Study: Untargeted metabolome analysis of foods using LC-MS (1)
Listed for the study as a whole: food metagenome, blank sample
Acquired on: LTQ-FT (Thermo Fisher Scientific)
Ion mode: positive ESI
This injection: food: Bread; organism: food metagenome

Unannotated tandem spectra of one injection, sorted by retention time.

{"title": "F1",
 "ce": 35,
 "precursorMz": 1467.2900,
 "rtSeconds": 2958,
 "mz": [1451.946,1400.901,1334.208,1323.893,1303.346,1287.809,1266.073,844.141,818.345,631.506,496.599],
 "intensity": [39,100,10,7,4,70,7,21,11,13,15]}

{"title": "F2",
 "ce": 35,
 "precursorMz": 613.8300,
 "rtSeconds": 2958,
 "mz": [597.250,596.614,585.782,572.677,566.156,556.417,538.229,518.189,513.165,484.267,479.216,462.412,456.936,455.307,317.385,297.364,271.211,268.256],
 "intensity": [29,63,100,42,40,52,25,23,45,17,53,89,32,33,22,67,23,75]}

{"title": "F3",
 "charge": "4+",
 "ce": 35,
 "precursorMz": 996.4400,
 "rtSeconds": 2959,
 "mz": [1999.711,1998.859,1997.383,1994.807,1988.439,1987.446,1985.483,1983.449,1981.697,1976.321,1975.197,1972.011,1970.509,1969.713,1961.386,1960.450,1959.396,1956.116,1948.529,1943.022,1931.999,1914.315,1908.616,1905.565,1884.760,1881.129,1783.919,1767.664],
 "intensity": [15,21,6,37,60,48,28,5,16,6,17,100,8,15,32,9,97,4,5,10,4,6,3,13,4,4,10,21]}

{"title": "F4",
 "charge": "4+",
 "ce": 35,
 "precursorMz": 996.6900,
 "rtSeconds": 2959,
 "mz": [1999.996,1998.728,1995.286,1994.536,1989.567,1986.233,1983.922,1982.946,1976.729,1974.918,1971.915,1967.119,1964.158,1960.960,1958.872,1957.664,1949.347,1944.939,1942.577,1938.293,1924.966,1919.750,1898.929,1885.206,1855.432,982.876,975.512,954.492],
 "intensity": [68,19,44,100,9,38,4,12,7,28,21,14,5,6,13,8,15,10,14,35,10,13,15,5,5,8,4,5]}

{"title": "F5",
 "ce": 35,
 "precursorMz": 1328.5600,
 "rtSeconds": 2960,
 "mz": [1316.870,1311.725,1309.660,1301.030,1279.265,1236.161,1229.806,1084.951,1002.576,939.320,845.942,784.664,613.193,427.174],
 "intensity": [19,10,27,13,33,24,100,50,21,37,7,15,5,16]}

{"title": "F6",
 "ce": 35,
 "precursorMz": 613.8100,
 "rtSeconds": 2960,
 "mz": [599.970,596.581,595.648,580.489,577.483,571.621,570.221,552.287,530.483,493.184,467.137,451.209,420.265,300.896],
 "intensity": [18,33,67,18,83,26,43,56,31,14,47,100,18,43]}

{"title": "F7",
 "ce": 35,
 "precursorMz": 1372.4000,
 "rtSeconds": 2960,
 "mz": [1355.000,1264.552,1239.629,841.857,836.567,792.390,583.508],
 "intensity": [23,100,85,40,35,88,21]}

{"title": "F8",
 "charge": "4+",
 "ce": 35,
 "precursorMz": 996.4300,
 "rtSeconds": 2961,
 "mz": [1997.141,1993.235,1990.730,1989.336,1977.904,1973.629,1968.332,1965.904,1961.167,1954.646,1953.701,1951.369,1947.677,1945.772,1939.433,1936.645,1930.139,1895.921,1882.688,1016.656,982.789,978.263],
 "intensity": [36,28,100,27,6,6,23,24,82,13,4,15,7,6,10,32,6,9,4,8,7,11]}

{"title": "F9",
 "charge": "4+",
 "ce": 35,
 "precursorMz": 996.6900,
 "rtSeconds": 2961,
 "mz": [1992.588,1990.525,1984.692,1964.657,1962.845,1957.454,1950.516,1918.681,1894.444,1878.673,1850.409,1284.238,1283.286,983.560,982.797,980.270,978.350,975.362,973.790,971.571,970.806,969.477,966.991,963.855,955.958,951.053],
 "intensity": [4,22,4,36,6,8,7,3,7,5,4,3,4,5,100,9,81,34,18,4,14,4,4,5,6,5]}

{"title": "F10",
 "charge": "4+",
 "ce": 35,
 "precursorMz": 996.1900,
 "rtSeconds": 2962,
 "mz": [1997.569,1996.208,1994.730,1991.818,1986.115,1983.358,1977.313,1972.280,1970.602,1962.803,1959.551,1949.468,1947.408,1945.772,1944.385,1943.470,1935.252,1932.677,1930.546,1923.172,1920.048,1918.817,1911.288,1905.083,1896.509,1845.525,1803.847,1179.684],
 "intensity": [57,100,25,59,12,40,15,32,47,13,24,10,63,41,11,60,22,16,11,9,28,21,12,37,12,48,21,10]}

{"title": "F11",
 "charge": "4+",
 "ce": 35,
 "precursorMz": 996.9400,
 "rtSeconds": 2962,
 "mz": [1994.159,1984.089,1974.115,1960.667,1954.276,1938.473,1919.976,1843.994,1271.525,982.929,978.478,976.316,975.379,973.893,970.896,956.032],
 "intensity": [11,4,6,3,4,4,5,6,3,100,67,5,47,24,7,4]}

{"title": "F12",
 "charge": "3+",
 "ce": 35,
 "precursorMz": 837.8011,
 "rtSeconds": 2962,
 "mz": [1999.807,1998.025,1997.377,1995.587,1994.308,1992.189,1989.733,1988.049,1976.847,1967.444,1959.655,1955.011,1952.566,1944.210,1919.375,1914.803,1890.292,1884.660],
 "intensity": [12,3,4,7,100,4,5,3,4,6,6,5,65,4,5,10,3,3]}

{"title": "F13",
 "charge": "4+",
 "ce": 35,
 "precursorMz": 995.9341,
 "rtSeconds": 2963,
 "mz": [1998.944,1998.076,1987.928,1986.414,1983.681,1982.677,1978.174,1977.392,1972.240,1971.562,1968.121,1965.857,1963.328,1956.612,1948.356,1923.666,1915.968,1833.106,1744.851,982.784,980.305,978.141,976.067,975.204,973.804,970.823,966.332,949.849],
 "intensity": [24,11,14,10,12,9,18,7,31,7,21,21,49,15,29,87,23,9,11,83,8,100,16,40,12,8,6,8]}

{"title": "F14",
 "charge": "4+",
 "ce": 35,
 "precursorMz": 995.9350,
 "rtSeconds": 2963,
 "mz": [1998.912,1995.402,1991.500,1990.299,1988.955,1986.543,1985.320,1959.842,1942.684,1915.165,1907.157,1904.865,1900.964,1893.668,1278.034,1195.860,983.864,982.824,980.370,978.401,976.093,975.362,973.669,970.777,966.403,955.645,946.670],
 "intensity": [4,10,9,5,9,6,11,6,6,8,9,5,8,4,3,4,3,100,4,57,4,41,16,8,7,5,4]}

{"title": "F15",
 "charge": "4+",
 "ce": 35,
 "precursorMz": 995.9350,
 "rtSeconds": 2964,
 "mz": [1995.970,1991.986,1986.860,1985.910,1982.840,1981.876,1976.338,1974.031,1972.615,1970.583,1968.524,1967.418,1966.089,1963.124,1959.671,1957.342,1951.851,1942.521,1932.161,1929.827,1927.830,1926.886,1922.000,1915.049,1823.394,982.625,978.055,973.637],
 "intensity": [57,29,52,19,23,8,21,15,7,32,7,12,17,8,100,70,13,12,8,7,8,15,33,7,8,26,16,9]}

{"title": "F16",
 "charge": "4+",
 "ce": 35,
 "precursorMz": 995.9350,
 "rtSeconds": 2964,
 "mz": [1999.056,1996.591,1987.204,1969.922,1963.605,1958.924,1923.605,1914.636,1228.882,982.847,978.411,975.824,975.187,973.926,971.002,954.524],
 "intensity": [3,7,4,6,15,4,4,13,3,100,72,22,22,17,14,4]}

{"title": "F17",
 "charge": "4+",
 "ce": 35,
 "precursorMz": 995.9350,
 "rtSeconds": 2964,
 "mz": [1989.367,1977.170,1964.113,1962.121,1937.827,1915.245,983.084,980.741,978.702,978.087,975.630,974.041,971.311,966.749,959.218],
 "intensity": [14,12,15,5,5,3,100,4,59,6,43,24,10,4,3]}

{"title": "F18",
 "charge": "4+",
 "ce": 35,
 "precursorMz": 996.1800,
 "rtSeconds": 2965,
 "mz": [1997.477,1995.761,1992.897,1988.719,1986.510,1985.606,1975.792,1974.810,1971.163,1967.072,1958.224,1953.630,1949.412,1935.280,1927.264,1904.311,1878.448,1748.526],
 "intensity": [5,5,68,100,10,13,12,4,3,10,5,6,3,27,9,24,6,7]}

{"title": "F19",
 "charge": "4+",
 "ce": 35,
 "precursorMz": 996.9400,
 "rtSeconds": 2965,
 "mz": [1997.809,1994.117,1981.757,1974.845,1945.324,1932.616,1229.009,982.866,978.363,975.486,973.938,970.829,966.418,955.828],
 "intensity": [7,8,6,5,3,5,4,100,88,48,22,13,6,5]}

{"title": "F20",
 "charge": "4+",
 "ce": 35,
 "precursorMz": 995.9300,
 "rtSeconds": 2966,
 "mz": [1986.152,1984.840,1977.834,1977.190,1973.436,1968.574,1964.313,1957.348,1930.266,1855.544,1803.314,1283.981,982.342,980.672,979.752,977.924,974.987,974.121,973.354,970.609,967.975,965.912,958.319,955.656,954.277,951.324,943.958,820.325],
 "intensity": [13,18,10,7,12,10,9,44,19,12,7,8,100,7,6,59,35,9,16,10,10,8,10,6,9,6,9,7]}

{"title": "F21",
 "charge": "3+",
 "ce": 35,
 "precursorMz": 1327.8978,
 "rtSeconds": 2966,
 "mz": [1999.852,1999.111,1996.303,1993.776,1988.085,1981.226,1973.090,1968.048,1965.771,1961.587,1957.894,1953.680,1945.847,1938.135,1930.649,1927.372,1924.058,1918.831,1906.006],
 "intensity": [6,38,20,33,100,3,6,65,20,8,6,4,9,28,4,4,6,14,39]}

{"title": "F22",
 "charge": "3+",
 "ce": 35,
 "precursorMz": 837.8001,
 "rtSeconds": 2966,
 "mz": [1997.641,1994.165,1991.119,1989.854,1988.468,1983.935,1981.953,1980.842,1979.370,1974.462,1973.422,1970.861,1969.025,1967.581,1965.933,1959.185,1947.043,1945.835,1934.749,1930.672,1891.001,1889.363,1886.008,1815.298,1812.650,1134.393,930.126,782.586],
 "intensity": [58,18,32,33,11,9,53,32,44,8,55,24,7,25,43,10,16,12,100,8,7,22,60,9,43,9,10,9]}

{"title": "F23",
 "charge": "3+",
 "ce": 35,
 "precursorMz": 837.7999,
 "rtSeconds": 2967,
 "mz": [1995.876,1995.211,1990.214,1985.922,1984.581,1979.052,1976.985,1966.045,1958.155,1952.350,1936.549,1932.252,1887.571,1849.830,810.157],
 "intensity": [11,3,17,20,5,16,24,5,84,100,5,4,5,4,4]}

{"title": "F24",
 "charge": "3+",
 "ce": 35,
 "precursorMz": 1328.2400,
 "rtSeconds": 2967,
 "mz": [1999.438,1997.992,1991.995,1990.814,1989.570,1986.477,1978.769,1976.474,1971.981,1967.355,1965.870,1958.697,1952.913,1952.159,1943.870,1936.978,1935.055,1929.536,1924.079,1902.507,1896.594,1756.643,1310.478,1309.686,1307.102,1303.984,1303.041,1278.701],
 "intensity": [14,19,25,24,33,15,34,26,19,13,11,13,10,12,21,100,16,12,22,23,11,12,30,56,11,36,12,18]}

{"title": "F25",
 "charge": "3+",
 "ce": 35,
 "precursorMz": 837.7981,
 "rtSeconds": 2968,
 "mz": [1999.341,1988.172,1985.618,1984.923,1980.766,1977.516,1960.013,1955.376,1950.705,1948.459,1946.032,1938.974,1883.290,1852.879,1838.719],
 "intensity": [85,14,22,100,10,30,26,15,11,22,14,8,5,3,5]}

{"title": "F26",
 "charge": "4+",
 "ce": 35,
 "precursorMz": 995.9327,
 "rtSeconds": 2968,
 "mz": [1998.626,1996.300,1993.305,1992.317,1990.631,1989.234,1987.179,1972.951,1960.886,1956.400,1955.771,1947.888,1945.349,1904.752,1828.217,1650.668,1122.432,1011.271,982.393,977.994,974.781,973.328,971.038,970.389,968.201,966.847,955.295,937.442],
 "intensity": [24,24,36,9,26,70,30,18,21,19,19,19,23,10,7,17,8,6,100,85,43,8,6,14,7,6,9,9]}

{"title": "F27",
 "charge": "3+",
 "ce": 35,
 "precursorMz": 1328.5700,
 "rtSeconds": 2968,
 "mz": [1997.679,1997.058,1995.112,1991.372,1987.945,1985.397,1984.097,1976.710,1975.291,1962.423,1953.827,1951.783,1951.041,1943.471,1940.394,1910.191,1905.196,1892.025,1882.740,1862.454,1709.817,1641.490,1309.942,1304.644,1300.019,1297.309,1256.898,1235.452],
 "intensity": [16,11,9,99,16,7,58,6,41,12,5,42,26,8,25,100,5,10,44,13,5,5,7,10,13,4,5,10]}

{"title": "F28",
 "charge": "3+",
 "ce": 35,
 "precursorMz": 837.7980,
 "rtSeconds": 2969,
 "mz": [1999.873,1996.753,1995.510,1994.289,1992.136,1986.473,1985.611,1962.927,1958.863,1957.922,1956.934,1954.259,1938.809,1935.944,1931.047,1929.784,1920.462,1903.148,1894.961,1838.234,1630.294,1614.943,1134.218,929.914,823.495,818.803,814.859,798.505],
 "intensity": [25,18,67,99,24,11,23,28,18,12,100,18,7,11,13,37,8,14,16,8,8,8,9,17,23,9,15,8]}

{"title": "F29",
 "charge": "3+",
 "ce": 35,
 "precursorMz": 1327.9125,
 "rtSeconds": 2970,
 "mz": [1998.558,1994.940,1992.809,1991.680,1989.853,1989.103,1984.041,1975.331,1974.730,1967.147,1964.985,1960.990,1956.682,1934.998,1929.435,1908.886,1900.192,1896.627,1863.411,1830.479,1310.589],
 "intensity": [12,17,7,17,11,8,5,29,100,6,13,13,34,14,5,10,7,4,8,7,3]}

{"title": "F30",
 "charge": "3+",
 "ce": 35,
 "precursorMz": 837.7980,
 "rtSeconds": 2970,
 "mz": [1995.693,1993.300,1989.022,1977.832,1975.687,1956.368,1952.030,1946.052,1944.964,1885.140,1783.828],
 "intensity": [6,10,12,4,100,6,7,9,6,4,5]}

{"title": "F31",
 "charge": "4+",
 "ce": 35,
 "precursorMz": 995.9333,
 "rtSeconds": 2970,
 "mz": [1990.305,1976.170,1973.862,1971.252,1887.334,1859.802,1229.209,983.057,980.917,979.961,978.549,975.607,974.073,971.230,966.695,959.208,956.067],
 "intensity": [5,7,9,23,3,3,4,100,3,3,60,41,23,14,6,4,5]}

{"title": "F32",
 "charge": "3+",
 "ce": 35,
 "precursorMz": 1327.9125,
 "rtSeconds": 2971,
 "mz": [1997.935,1994.151,1993.415,1990.703,1987.224,1985.646,1982.028,1981.320,1979.500,1964.501,1962.146,1957.047,1952.380,1941.371,1939.494,1928.141,1922.011,1893.456,1889.895,1886.910,1848.906,1799.873,1310.644,1309.996,1303.936,1300.038,1291.186,1279.362],
 "intensity": [32,8,6,100,34,5,6,11,11,7,5,6,6,19,13,5,5,17,6,16,14,4,8,14,11,5,4,5]}

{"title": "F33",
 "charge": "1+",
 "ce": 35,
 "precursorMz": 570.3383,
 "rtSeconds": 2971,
 "mz": [552.492,551.765,534.498,516.351,452.367,434.343,412.394,184.204],
 "intensity": [100,8,42,8,73,7,4,3]}

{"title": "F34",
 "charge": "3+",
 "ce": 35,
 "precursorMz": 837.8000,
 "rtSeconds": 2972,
 "mz": [1998.089,1992.597,1991.660,1985.686,1982.485,1980.582,1975.805,1970.647,1962.148,1957.846,1945.453,1910.745,1907.108,1893.700],
 "intensity": [100,3,22,5,12,25,5,3,31,3,4,18,4,4]}

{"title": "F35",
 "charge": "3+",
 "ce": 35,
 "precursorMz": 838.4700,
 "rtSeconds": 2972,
 "mz": [1999.415,1995.900,1990.160,1987.730,1986.652,1984.914,1982.128,1979.289,1970.089,1967.605,1964.017,1951.471,1948.439,1936.061,1930.993,1928.534,1910.691,1908.895,1896.826,1886.732,1884.812,1873.327,1854.621,1845.021,1825.877,1687.516,926.565,825.951],
 "intensity": [28,88,33,19,17,8,100,27,74,69,43,12,9,7,12,7,11,8,18,6,24,15,7,10,7,23,9,19]}

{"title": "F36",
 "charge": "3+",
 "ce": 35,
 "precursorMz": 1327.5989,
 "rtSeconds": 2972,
 "mz": [1999.486,1996.975,1995.292,1994.210,1991.715,1991.014,1989.849,1988.871,1986.436,1979.889,1975.076,1962.748,1961.545,1957.309,1943.030,1941.616,1919.150,1917.220,1906.768,1900.344,1895.084,1823.536,1703.652,1309.856,1303.704,1273.926,1241.012,1221.751],
 "intensity": [14,47,13,16,38,14,12,100,13,18,11,45,58,16,26,69,26,11,30,21,12,16,32,38,12,12,9,15]}

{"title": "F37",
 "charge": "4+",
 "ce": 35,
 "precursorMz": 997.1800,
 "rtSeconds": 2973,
 "mz": [1997.529,1994.106,1988.657,1969.580,1953.729,1939.682,1906.341,983.098,978.612,975.794,975.176,973.994,971.209,959.524,956.142],
 "intensity": [19,4,11,3,11,4,6,100,64,39,7,17,12,3,5]}

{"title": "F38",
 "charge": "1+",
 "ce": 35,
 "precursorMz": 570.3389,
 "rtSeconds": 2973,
 "mz": [552.401,534.301,516.500,452.354,434.344,412.422,184.115],
 "intensity": [100,49,7,73,5,8,7]}

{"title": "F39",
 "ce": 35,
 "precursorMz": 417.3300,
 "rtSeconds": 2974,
 "mz": [400.373,399.414,382.453,381.399,364.450,363.420,346.417,275.272,265.219,245.231,242.224,241.171,228.240,227.224],
 "intensity": [33,100,19,64,18,21,7,4,5,9,4,7,4,11]}

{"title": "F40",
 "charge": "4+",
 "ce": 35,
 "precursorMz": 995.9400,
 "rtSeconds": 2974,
 "mz": [1996.892,1990.920,1984.848,1981.989,1974.595,1971.754,1951.399,1948.707,1932.529,1921.422,1911.784,1294.843,1282.693,1278.589,1241.309,1052.804,982.729,982.118,979.937,977.909,976.657,975.195,974.502,972.016,970.689,967.172,955.325,943.517],
 "intensity": [11,11,9,13,100,99,28,9,13,20,28,12,9,9,9,8,46,72,16,56,9,87,31,15,17,16,24,9]}

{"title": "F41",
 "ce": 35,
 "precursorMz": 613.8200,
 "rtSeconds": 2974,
 "mz": [596.465,595.654,585.379,578.079,556.464,553.122,544.284,542.041,540.843,486.408,466.509,448.420,440.115,389.429,354.107,353.432,262.263,261.208,226.282],
 "intensity": [100,15,52,14,42,28,21,51,12,36,15,20,59,16,42,22,19,14,52]}

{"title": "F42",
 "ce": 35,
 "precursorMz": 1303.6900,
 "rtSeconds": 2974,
 "mz": [1291.054,1287.775,1286.612,1285.970,1284.954,1281.614,1280.769,1274.093,1259.608,1257.900,1228.906,1224.854,1205.574,1201.304,1180.435,1173.172,1172.010,1166.678,1029.040,984.728,885.288,781.557,738.694,712.679,711.491,703.939,698.459,662.115],
 "intensity": [24,29,4,40,100,11,8,4,3,5,14,12,4,34,9,9,11,4,5,3,4,4,6,4,4,5,3,8]}

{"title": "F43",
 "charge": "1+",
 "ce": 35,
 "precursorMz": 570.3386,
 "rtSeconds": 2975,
 "mz": [552.367,534.379,516.419,452.251,434.416,412.122,184.059],
 "intensity": [100,50,7,90,11,8,5]}

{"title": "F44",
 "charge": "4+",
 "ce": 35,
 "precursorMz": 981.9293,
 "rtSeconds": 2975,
 "mz": [1999.811,1995.593,1991.158,1990.027,1989.147,1987.782,1986.594,1982.324,1979.768,1978.473,1977.592,1976.015,1973.880,1966.050,1961.568,1960.293,1958.827,1950.054,1947.674,1943.498,1918.406,1879.841,1872.314,1851.636,1844.835,1832.194,1733.249,810.334],
 "intensity": [18,20,27,19,100,14,10,6,15,7,38,55,10,58,5,17,7,6,21,11,14,6,17,8,6,13,7,6]}

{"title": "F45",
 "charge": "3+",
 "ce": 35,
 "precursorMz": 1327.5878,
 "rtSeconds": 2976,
 "mz": [1999.142,1998.216,1990.812,1987.550,1986.220,1984.254,1983.090,1981.130,1979.306,1976.661,1970.516,1968.923,1966.026,1962.893,1960.670,1959.458,1957.517,1945.591,1944.148,1935.201,1930.406,1921.468,1920.780,1916.543,1864.315,1837.166,1310.391,1267.464],
 "intensity": [12,7,12,10,38,6,28,10,6,16,39,18,17,37,4,73,100,29,8,4,10,4,8,5,7,62,8,4]}

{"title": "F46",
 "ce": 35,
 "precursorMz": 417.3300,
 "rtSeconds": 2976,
 "mz": [400.339,399.361,382.375,381.376,364.394,363.331,346.366,287.339,259.266,245.078,242.207,241.200,228.233,227.176],
 "intensity": [35,100,20,58,18,18,6,3,7,11,5,8,3,7]}

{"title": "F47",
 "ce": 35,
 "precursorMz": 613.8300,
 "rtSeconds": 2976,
 "mz": [597.544,596.431,595.421,589.542,586.593,581.459,575.991,569.889,568.235,566.945,544.517,519.573,514.123,500.936,499.518,482.487,469.094,357.194,301.179,253.123],
 "intensity": [100,19,81,52,13,12,47,26,13,14,21,25,19,63,18,16,21,32,17,11]}

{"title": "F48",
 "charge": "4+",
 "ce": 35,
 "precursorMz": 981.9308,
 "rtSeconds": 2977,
 "mz": [1985.592,1972.851,1970.234,1968.895,1947.215,1943.730,1920.745,1253.536,1251.777,1246.828,1241.060,1228.947,968.522,963.975,961.808,960.937,959.469,956.448,949.700,941.457],
 "intensity": [4,4,4,4,5,6,4,3,3,4,3,8,100,74,4,40,17,9,4,7]}

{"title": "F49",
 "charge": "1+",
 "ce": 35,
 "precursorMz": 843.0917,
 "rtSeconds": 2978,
 "mz": [831.833,830.950,828.189,826.280,825.537,824.244,820.430,811.805,807.895,805.944,801.445,793.939,781.708,772.698,771.536,770.793,769.451,760.744,750.483,723.905,696.280,688.465,683.909,639.388,636.201,614.777,425.219,258.220],
 "intensity": [35,29,84,87,55,17,22,33,54,42,70,20,32,19,39,100,18,24,29,19,48,19,24,55,19,39,19,20]}

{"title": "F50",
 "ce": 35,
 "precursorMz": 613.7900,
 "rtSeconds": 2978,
 "mz": [596.363,595.271,593.006,585.686,583.476,579.423,577.633,567.482,559.075,558.306,354.312,303.359,286.911],
 "intensity": [18,28,100,14,11,30,10,18,70,9,5,8,17]}

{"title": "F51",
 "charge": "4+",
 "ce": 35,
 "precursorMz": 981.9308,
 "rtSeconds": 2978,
 "mz": [1998.824,1996.477,1992.597,1991.461,1990.553,1989.034,1988.433,1980.346,1979.417,1976.837,1974.433,1968.597,1962.836,1961.767,1957.430,1941.778,1940.281,1925.013,1918.983,1906.795,1903.198,1898.729,1828.551,960.779,950.647],
 "intensity": [23,100,38,14,7,8,9,22,18,4,4,15,5,5,16,4,7,8,4,7,9,4,11,4,3]}
